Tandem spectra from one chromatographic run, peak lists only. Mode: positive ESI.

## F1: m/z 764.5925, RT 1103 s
[93.070,3]
[95.086,4]
[104.107,30]
[119.086,3]
[121.102,3]
[184.074,100]
[337.279,3]
[339.290,10]
[623.505,19]
[746.559,3]

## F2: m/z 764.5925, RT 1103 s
[184.147,5]
[579.647,4]
[623.580,100]
[705.949,3]
[706.614,26]
[746.693,17]

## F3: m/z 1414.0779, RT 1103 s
[706.580,66]
[707.619,100]
[708.601,57]
[720.614,9]
[721.650,11]
[722.605,9]
[889.705,3]
[890.678,6]
[891.740,4]
[1355.107,5]

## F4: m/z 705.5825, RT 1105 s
[184.074,100]
[184.099,2]
[185.078,31]
[186.078,12]
[305.995,3]

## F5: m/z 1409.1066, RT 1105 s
[703.508,57]
[704.289,2]
[705.608,5]
[706.523,69]
[717.542,2]
[720.520,7]
[889.476,100]
[890.140,2]

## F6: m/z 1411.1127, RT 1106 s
[703.047,5]
[703.678,33]
[704.674,53]
[705.645,39]
[706.585,47]
[707.603,66]
[708.630,38]
[718.737,4]
[719.869,3]
[720.681,6]
[721.703,11]
[888.184,4]
[889.534,51]
[890.698,100]
[891.742,74]

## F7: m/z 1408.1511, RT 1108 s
[686.698,4]
[687.759,3]
[703.470,69]
[704.587,100]
[705.660,47]
[717.624,3]
[718.745,3]
[885.882,7]
[886.655,35]
[887.682,73]
[888.654,53]

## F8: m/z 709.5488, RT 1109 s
[184.074,100]
[184.097,3]
[185.078,37]
[186.078,32]
[187.082,5]
[526.520,2]
[650.507,4]

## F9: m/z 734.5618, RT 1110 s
[184.046,100]
[185.047,27]
[186.049,10]

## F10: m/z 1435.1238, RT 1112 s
[703.547,58]
[704.543,46]
[717.551,3]
[718.638,3]
[732.499,71]
[733.517,76]
[746.633,6]
[747.517,9]
[914.233,4]
[915.566,99]
[916.570,100]

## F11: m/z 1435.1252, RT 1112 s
[685.646,2]
[703.564,55]
[717.632,3]
[732.543,78]
[746.614,7]
[914.258,6]
[915.599,100]

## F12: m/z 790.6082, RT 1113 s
[184.021,55]
[262.246,12]
[524.295,7]
[591.599,10]
[603.646,5]
[604.589,7]
[605.545,22]
[610.573,21]
[612.690,2]
[628.664,3]
[649.643,100]
[730.475,3]
[731.610,5]
[732.564,63]
[733.262,3]
[747.589,4]

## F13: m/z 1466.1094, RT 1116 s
[732.643,67]
[733.662,100]
[734.626,54]
[746.597,8]
[747.624,13]
[748.729,8]
[915.756,3]
[916.645,6]
[917.642,4]
[1407.191,6]

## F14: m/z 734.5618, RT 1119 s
[184.061,100]
[185.044,27]
[186.046,12]

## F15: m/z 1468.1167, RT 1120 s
[125.000,5]
[184.074,100]
[185.077,25]
[186.078,12]
[734.560,2]

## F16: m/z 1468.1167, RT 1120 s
[732.537,26]
[733.565,79]
[734.569,100]
[735.536,75]
[736.549,24]
[746.707,4]
[747.665,16]
[748.572,15]
[749.562,13]
[750.595,3]
[916.766,6]
[917.661,5]
[918.635,6]
[919.613,3]
[1409.024,10]

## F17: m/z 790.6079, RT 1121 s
[184.052,83]
[524.369,5]
[604.541,2]
[605.554,9]
[606.256,3]
[610.758,2]
[649.618,22]
[732.577,100]

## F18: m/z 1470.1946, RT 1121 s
[721.749,4]
[732.527,90]
[733.565,83]
[737.994,9]
[738.680,54]
[739.656,61]
[746.597,7]
[747.666,8]
[752.579,3]
[753.697,4]
[914.566,11]
[915.615,96]
[916.605,100]
[917.550,2]
[921.793,2]

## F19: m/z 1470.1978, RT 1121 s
[720.622,2]
[732.521,87]
[733.552,2]
[738.015,8]
[738.671,56]
[746.573,9]
[752.768,2]
[914.320,4]
[915.573,100]
[916.684,2]
[1411.116,2]

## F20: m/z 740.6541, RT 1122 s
[184.074,100]
[185.077,25]
[186.078,10]

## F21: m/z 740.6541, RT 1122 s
[184.037,100]
[185.049,27]
[186.091,10]
[599.527,11]
[721.863,2]
[722.786,17]

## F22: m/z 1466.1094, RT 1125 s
[732.504,59]
[733.543,100]
[734.556,55]
[746.591,8]
[747.582,13]
[748.520,9]
[915.725,5]
[916.697,4]
[917.636,3]
[1406.258,2]
[1407.061,5]

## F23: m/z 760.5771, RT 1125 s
[146.982,3]
[184.074,100]
[185.077,22]
[186.078,8]
[577.565,29]
[701.557,31]

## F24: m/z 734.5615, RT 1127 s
[184.080,100]
[185.073,29]
[186.094,10]
[350.274,2]

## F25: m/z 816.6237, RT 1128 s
[630.655,3]
[631.554,10]
[675.519,13]
[755.835,2]
[756.576,2]
[758.544,100]
[759.317,2]
[797.872,4]

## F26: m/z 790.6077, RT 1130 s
[184.043,14]
[605.605,11]
[648.969,8]
[649.587,100]
[730.425,3]
[731.596,9]
[732.597,26]

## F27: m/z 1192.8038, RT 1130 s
[688.534,7]
[727.483,4]
[754.494,4]
[783.434,18]
[785.714,12]
[787.502,11]
[801.500,5]
[806.588,3]
[839.229,9]
[839.982,5]
[841.566,29]
[843.416,25]
[877.697,3]
[893.078,5]
[894.033,3]
[895.078,7]
[895.780,14]
[897.570,46]
[899.682,19]
[951.391,24]
[989.608,46]
[1006.044,27]
[1006.771,14]
[1007.415,95]
[1008.612,5]
[1045.592,81]
[1046.411,11]
[1063.041,100]
[1063.858,32]
[1101.777,19]
[1117.556,11]
[1118.304,14]
[1119.003,71]
[1119.820,78]
[1136.099,5]
[1157.939,47]

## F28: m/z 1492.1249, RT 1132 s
[732.554,57]
[733.552,89]
[734.557,42]
[746.591,6]
[747.649,14]
[748.630,6]
[758.572,62]
[759.577,100]
[760.594,49]
[772.625,8]
[773.572,15]
[774.659,7]
[915.430,3]
[916.467,5]
[917.498,3]
[941.750,3]
[942.737,8]
[943.719,4]
[1432.075,2]
[1433.124,9]

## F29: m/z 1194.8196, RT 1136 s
[563.266,21]
[619.323,27]
[675.369,42]
[727.145,4]
[728.351,18]
[729.252,57]
[731.426,59]
[782.703,3]
[784.520,49]
[785.392,54]
[786.632,3]
[787.508,11]
[840.833,100]
[842.020,4]
[843.511,11]
[895.164,2]
[895.852,6]
[897.154,45]
[899.586,14]
[953.243,10]

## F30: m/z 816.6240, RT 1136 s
[184.115,2]
[631.525,13]
[675.704,8]
[756.746,4]
[757.920,11]
[758.614,100]

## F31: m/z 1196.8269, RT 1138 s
[205.122,6]
[219.175,59]
[220.178,32]
[415.175,13]
[416.179,11]
[471.240,6]
[472.240,7]
[528.306,7]
[563.229,66]
[564.232,100]
[565.236,44]
[619.292,32]
[620.295,65]
[621.298,33]
[675.356,30]
[676.357,61]
[677.361,44]
[711.280,5]
[712.278,7]
[729.293,4]
[730.297,15]
[731.298,10]
[731.419,30]
[732.421,72]
[733.424,59]
[769.351,5]
[787.481,8]
[788.484,31]
[789.487,27]
[825.416,6]
[843.541,6]
[844.547,18]
[845.548,25]
[899.607,6]
[900.608,17]
[901.611,35]

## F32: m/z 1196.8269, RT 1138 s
[563.234,15]
[564.263,21]
[565.319,8]
[619.363,23]
[620.324,25]
[621.309,10]
[675.401,31]
[676.413,42]
[677.426,18]
[728.200,9]
[729.202,51]
[730.214,66]
[731.311,71]
[732.431,72]
[733.451,37]
[783.439,10]
[784.729,36]
[785.402,48]
[786.261,98]
[787.256,47]
[788.507,14]
[789.605,9]
[839.106,8]
[840.176,14]
[841.189,66]
[842.293,100]
[843.288,45]
[844.452,17]
[896.652,15]
[897.377,27]
[898.323,46]
[899.293,30]
[900.657,15]
[901.640,8]
[953.574,10]
[954.483,15]

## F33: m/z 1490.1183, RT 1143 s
[732.531,87]
[733.189,2]
[746.596,12]
[758.561,100]
[772.633,14]
[915.634,4]
[941.604,6]
[1431.056,4]

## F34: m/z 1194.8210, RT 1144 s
[563.254,25]
[619.268,29]
[675.369,49]
[728.029,13]
[729.195,83]
[731.424,80]
[782.154,2]
[783.243,8]
[784.149,16]
[785.187,99]
[785.996,6]
[786.764,3]
[787.559,14]
[839.236,8]
[839.946,11]
[841.097,100]
[841.981,7]
[843.459,14]
[894.604,2]
[895.645,10]
[896.534,12]
[897.325,40]
[898.342,3]
[899.599,10]
[952.419,4]
[953.406,9]

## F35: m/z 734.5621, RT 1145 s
[184.000,100]
[185.021,28]
[186.046,12]

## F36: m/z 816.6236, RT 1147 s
[631.567,100]
[675.549,14]
[734.456,7]
[756.645,6]
[757.779,7]
[758.599,78]
[759.274,2]

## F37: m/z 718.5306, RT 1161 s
[575.568,10]
[576.648,18]
[577.553,100]

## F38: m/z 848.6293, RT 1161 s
[465.212,3]
[563.426,3]
[564.336,11]
[565.366,4]
[566.293,4]
[605.554,8]
[625.625,2]
[634.664,2]
[649.419,2]
[663.670,7]
[664.792,2]
[665.644,5]
[666.536,3]
[747.431,19]
[748.542,4]
[761.546,2]
[765.885,2]
[780.510,15]
[788.397,4]
[790.493,100]
[807.582,2]
[813.579,4]

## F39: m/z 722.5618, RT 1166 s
[184.074,100]
[185.077,28]
[186.078,12]
[722.557,4]

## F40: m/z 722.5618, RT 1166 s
[184.037,100]
[185.030,30]
[186.049,12]
[598.553,11]
[705.522,3]

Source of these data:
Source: Homo sapiens
Instrument: LTQ Orbitrap Velos
Preparation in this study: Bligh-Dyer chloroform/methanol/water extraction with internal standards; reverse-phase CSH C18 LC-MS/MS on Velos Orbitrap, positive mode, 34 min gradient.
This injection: treatment: viral protein orf9c plasmid; material: cells; strain: HEK293T; time: 48 h
Study: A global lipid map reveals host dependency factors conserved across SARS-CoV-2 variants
